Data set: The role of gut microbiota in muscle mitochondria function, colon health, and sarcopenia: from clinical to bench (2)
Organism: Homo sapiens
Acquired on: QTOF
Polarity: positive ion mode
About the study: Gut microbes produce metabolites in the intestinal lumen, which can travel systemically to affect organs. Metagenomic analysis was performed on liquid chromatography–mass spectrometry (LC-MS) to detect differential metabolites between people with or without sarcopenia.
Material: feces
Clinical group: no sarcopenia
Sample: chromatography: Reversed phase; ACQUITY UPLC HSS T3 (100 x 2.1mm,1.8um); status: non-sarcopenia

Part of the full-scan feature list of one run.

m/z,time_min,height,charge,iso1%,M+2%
211.169,4.86,3.5e2,-,-,-
255.159,4.86,3.3e2,-,-,-
223.133,4.86,2.5e2,-,-,-
212.128,4.87,6.9e2,-,-,-
595.202,4.87,6.5e2,-,-,-
262.982,4.87,3.1e2,-,-,-
405.177,4.89,4.7e2,-,-,-
623.342,4.92,7.4e2,-,-,-
327.215,4.92,3.0e2,-,-,-
373.173,4.93,4.8e2,-,-,-
203.107,4.93,4.2e2,-,-,-
355.164,4.93,7.4e2,-,-,-
301.155,4.93,6.1e2,-,-,-
209.105,4.93,5.7e2,-,-,-
568.291,4.93,5.7e2,-,-,-
113.060,4.93,3.2e2,-,-,-
99.980,4.94,3.4e2,-,-,-
232.094,4.96,7.5e2,-,-,-
503.259,4.96,4.9e2,-,-,-
611.341,4.96,4.7e2,-,-,-
498.305,4.96,4.7e2,-,-,-
375.189,4.96,3.6e2,-,-,-
390.208,4.97,5.1e2,-,-,-
447.273,4.98,3.9e2,-,-,-
490.352,4.98,3.2e2,-,-,-
416.352,4.98,2.9e2,-,-,-
500.320,4.99,8.1e2,-,-,-
340.175,4.99,3.3e2,-,-,-
338.967,5.01,4.0e2,-,-,-
592.291,5.02,8.3e2,-,-,-
257.081,5.02,4.9e2,-,-,-
396.271,5.04,8.0e2,-,-,-
211.133,5.04,3.7e2,-,-,-
247.133,5.05,1.0e3,-,-,-
309.206,5.05,1.0e3,-,-,-
235.131,5.05,7.4e2,-,-,-
225.148,5.05,6.8e2,-,-,-
287.125,5.05,5.9e2,-,-,-
281.135,5.05,3.0e2,-,-,-
141.091,5.05,2.4e2,-,-,-
265.141,5.06,5.6e2,-,-,-
99.044,5.06,3.6e2,-,-,-
321.168,5.06,3.6e2,-,-,-
519.235,5.07,1.0e3,-,-,-
213.149,5.07,4.6e2,-,-,-
285.076,5.07,7.2e2,-,-,-
333.181,5.07,5.7e2,-,-,-
221.115,5.07,3.8e2,-,-,-
109.101,5.07,2.9e2,-,-,-
195.138,5.08,8.4e2,-,-,-
267.158,5.08,4.9e2,-,-,-
251.125,5.08,3.9e2,-,-,-
291.196,5.08,3.6e2,-,-,-
127.075,5.08,3.5e2,-,-,-
381.188,5.08,3.2e2,-,-,-
293.136,5.08,3.0e2,-,-,-
655.368,5.09,8.2e2,1,35,-
381.311,5.09,7.1e2,-,-,-
307.189,5.09,5.3e2,-,-,-
239.164,5.09,5.0e2,-,-,-
94.041,5.09,3.8e2,-,-,-
277.141,5.09,3.3e2,-,-,-
253.179,5.09,3.3e2,-,-,-
297.168,5.10,4.3e2,-,-,-
104.993,5.10,4.2e2,-,-,-
261.102,5.10,2.5e2,-,-,-
253.142,5.11,5.5e2,-,-,-
113.060,5.11,4.4e2,-,-,-
283.190,5.11,3.2e2,-,-,-
98.070,5.14,9.1e2,-,-,-
345.051,5.14,5.9e2,-,-,-
146.072,5.14,3.5e2,-,-,-
114.064,5.15,8.3e2,-,-,-
338.968,5.15,3.7e2,-,-,-
570.308,5.15,3.6e2,-,-,-
259.096,5.16,6.7e2,-,-,-
349.176,5.17,5.8e2,-,-,-
505.255,5.17,4.5e2,-,-,-
163.042,5.17,4.2e2,-,-,-
490.352,5.17,3.0e2,-,-,-
446.326,5.17,8.5e2,-,-,-
609.363,5.18,1.0e3,1,35,-
285.076,5.18,6.4e2,-,-,-
385.176,5.18,4.6e2,-,-,-
352.332,5.18,4.0e2,-,-,-
545.310,5.19,6.7e2,-,-,-
262.982,5.19,4.3e2,-,-,-
127.075,5.19,3.6e2,-,-,-
295.152,5.20,4.7e2,-,-,-
579.351,5.20,3.1e2,-,-,-
333.180,5.21,3.7e2,-,-,-
577.335,5.21,3.2e2,-,-,-
251.163,5.22,6.3e2,-,-,-
353.153,5.22,5.3e2,-,-,-
342.227,5.22,4.3e2,-,-,-
315.121,5.22,4.1e2,-,-,-
728.395,5.22,3.9e2,-,-,-
337.162,5.22,3.4e2,-,-,-
251.125,5.22,3.4e2,-,-,-
391.210,5.22,3.3e2,-,-,-
